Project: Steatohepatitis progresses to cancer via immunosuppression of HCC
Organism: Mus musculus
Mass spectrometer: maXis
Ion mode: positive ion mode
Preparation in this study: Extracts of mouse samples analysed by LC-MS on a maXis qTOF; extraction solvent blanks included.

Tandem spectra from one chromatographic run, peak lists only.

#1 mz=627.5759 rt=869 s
**over 60%** 627.5788
**5 to 25%** 355.0491	616.4758	617.4760	625.9219
**up to 5%** 142.9379	205.1263	338.1744	581.1347	589.4761

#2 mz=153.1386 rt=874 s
**over 60%** 153.1385
**5 to 25%** 125.1076

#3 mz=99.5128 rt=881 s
**over 60%** 97.0093
**25 to 60%** 88.0048
**5 to 25%** 78.9988	95.0173	97.0910	98.0083
**up to 5%** 74.9365	92.9481

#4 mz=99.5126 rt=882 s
**over 60%** 97.0100
**25 to 60%** 88.0048
**5 to 25%** 87.0044	98.0058
**up to 5%** 78.9998	83.9986	84.8821	86.8760	89.0007	92.9483

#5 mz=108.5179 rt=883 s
**over 60%** 87.0039	96.0095	98.0142
**5 to 25%** 78.0000	82.9961	89.0014	95.0330	97.0243	97.9920	103.9997

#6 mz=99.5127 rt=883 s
**over 60%** 97.0100
**25 to 60%** 87.0052	88.0036
**5 to 25%** 78.9999	96.0088	98.0068
**up to 5%** 78.0017	87.0728	89.0022	96.9668

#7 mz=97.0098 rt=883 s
**over 60%** 87.0046
**25 to 60%** 77.9983
**5 to 25%** 95.0125

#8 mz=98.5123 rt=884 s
**over 60%** 87.0036	96.0096
**25 to 60%** 97.0103
**5 to 25%** 77.9995	86.0045	88.0047	89.0033	90.9473	95.0118
**up to 5%** 87.0415

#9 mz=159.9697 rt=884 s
**over 60%** 159.9688
**25 to 60%** 97.9691	113.9622	141.9577
**5 to 25%** 96.9602	112.9556	129.9535	131.9745	133.9771	136.9673

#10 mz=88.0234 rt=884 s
**over 60%** 86.0062
**5 to 25%** 77.0181	77.9984	78.0953	88.0216

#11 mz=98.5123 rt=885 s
**over 60%** 87.0047	96.0093
**5 to 25%** 77.9988	86.0060	90.9463	95.0119	97.0102
**up to 5%** 82.9953	88.0233	89.0017

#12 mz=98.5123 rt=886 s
**over 60%** 87.0044	96.0094
**5 to 25%** 77.9991	86.0064	90.9486	95.0120	97.0088
**up to 5%** 88.0056	90.0061	95.9826
